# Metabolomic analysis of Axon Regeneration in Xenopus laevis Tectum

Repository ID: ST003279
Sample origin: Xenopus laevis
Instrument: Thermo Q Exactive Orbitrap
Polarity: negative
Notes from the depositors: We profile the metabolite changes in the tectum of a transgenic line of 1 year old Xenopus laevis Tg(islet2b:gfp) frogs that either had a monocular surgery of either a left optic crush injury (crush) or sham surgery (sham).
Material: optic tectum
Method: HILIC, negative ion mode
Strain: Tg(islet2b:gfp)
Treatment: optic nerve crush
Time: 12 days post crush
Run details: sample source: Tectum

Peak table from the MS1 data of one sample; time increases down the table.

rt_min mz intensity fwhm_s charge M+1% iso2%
12.50 183.8478 2.6e3 9 - - -
12.50 206.0125 2.3e3 20 - - -
12.59 235.0836 6.1e4 6 - - -
12.59 218.0933 6.0e4 9 - - -
12.59 201.8017 5.7e4 9 - - -
12.59 136.8622 5.2e4 5 - - -
12.59 189.8576 5.1e4 4 - - -
12.59 105.0182 4.7e4 7 - - -
12.59 180.9725 4.4e4 4 - - -
12.59 166.8325 4.0e4 4 - - -
12.59 128.9586 3.9e4 4 - - -
12.59 84.9500 3.3e4 9 - - -
12.59 255.8223 3.1e4 6 - - -
12.59 170.8702 3.0e4 4 - - -
12.59 257.8194 2.9e4 6 - - -
12.59 221.8522 2.7e4 9 - - -
12.59 163.8388 2.7e4 4 - - -
12.59 127.0003 2.6e4 4 - - -
12.59 193.8151 2.6e4 8 - - -
12.59 190.9280 2.5e4 4 - - -
12.59 205.8393 2.4e4 15 - - -
12.59 219.8551 2.3e4 9 - - -
12.59 207.8364 2.3e4 9 - - -
12.59 248.9606 2.2e4 4 - - -
12.59 204.9437 1.9e4 4 - - -
12.59 174.9555 1.8e4 4 - - -
12.59 136.8610 1.8e4 5 - - -
12.59 172.8672 1.7e4 3 - - -
12.59 286.0813 1.6e4 9 - - -
12.59 119.0339 1.6e4 4 - - -
12.59 180.8990 1.3e4 4 - - -
12.59 184.8860 1.3e4 4 - - -
12.59 194.9882 1.3e4 4 - - -
12.59 259.8165 1.1e4 9 - - -
12.59 155.8734 1.1e4 9 - - -
12.59 316.9482 1.1e4 5 - - -
12.59 214.1347 8.8e3 9 - - -
12.59 123.9011 8.6e3 8 - - -
12.59 194.9149 7.9e3 8 - - -
12.59 188.9713 7.9e3 4 - - -
12.59 129.9748 7.7e3 4 - - -
12.59 223.8493 7.7e3 9 - - -
12.59 186.8830 7.6e3 4 - - -
12.59 138.8592 7.6e3 9 - - -
12.59 191.8546 7.5e3 5 - - -
12.59 262.9764 7.3e3 8 - - -
12.59 170.9436 6.9e3 6 - - -
12.59 330.9639 6.8e3 5 - - -
12.59 209.8335 6.8e3 10 - - -
12.59 200.1189 6.8e3 9 - - -
12.59 148.0065 6.7e3 12 - - -
12.59 119.9459 6.7e3 9 - - -
12.59 196.9466 6.4e3 5 - - -
12.59 264.9347 6.2e3 8 - - -
12.59 126.8800 5.8e3 5 - - -
12.59 118.9297 5.7e3 10 - - -
12.59 140.9118 5.4e3 10 - - -
12.59 203.7987 5.2e3 9 - - -
12.59 218.9595 5.1e3 5 - - -
12.59 185.8652 5.0e3 9 - - -
12.59 179.9021 4.9e3 5 - - -
12.59 169.8733 4.8e3 8 - - -
12.59 206.9442 4.8e3 8 - - -
12.59 150.9407 4.6e3 5 - - -
12.59 248.8872 4.4e3 4 - - -
12.59 421.2272 4.3e3 8 - - -
12.59 298.0967 4.2e3 10 - - -
12.59 236.0960 3.9e3 17 - - -
12.59 242.9436 3.7e3 5 - - -
12.59 125.8993 3.7e3 10 - - -
12.59 157.8715 3.6e3 6 - - -
12.59 193.9180 3.5e3 5 - - -
12.59 171.8704 3.4e3 9 - - -
12.59 150.8858 2.9e3 10 - - -
12.59 168.9119 2.8e3 10 - - -
12.59 154.8977 2.6e3 4 - - -
12.59 142.9743 2.6e3 9 - - -
12.59 116.9714 2.5e3 6 - - -
12.59 157.8622 2.5e3 19 - - -
12.59 332.9224 2.4e3 13 - - -
12.59 443.6785 2.4e3 10 - - -
12.59 178.8147 2.3e3 9 - - -
12.61 789.4506 2.3e3 25 - - -
12.64 188.8970 6.6e3 10 - - -
12.64 92.9268 4.8e3 8 - - -
12.64 173.0844 4.7e3 9 - - -
12.64 166.9148 4.6e3 12 - - -
12.64 441.6816 3.7e3 13 - - -
12.64 236.0870 3.6e3 7 - - -
12.64 179.8413 3.4e3 10 - - -
12.64 250.1118 3.1e3 20 - - -
12.68 189.8576 2.5e4 4 - - -
12.68 166.8325 1.6e4 3 - - -
12.68 159.8444 7.9e3 10 - - -
12.68 162.8418 3.2e3 7 - - -
12.68 68.9944 2.6e3 10 - - -
12.68 87.7184 2.3e3 8 - - -
12.80 158.8460 4.7e4 4 - - -
12.80 187.8605 3.8e4 4 - - -
12.80 221.8523 3.1e4 4 - - -
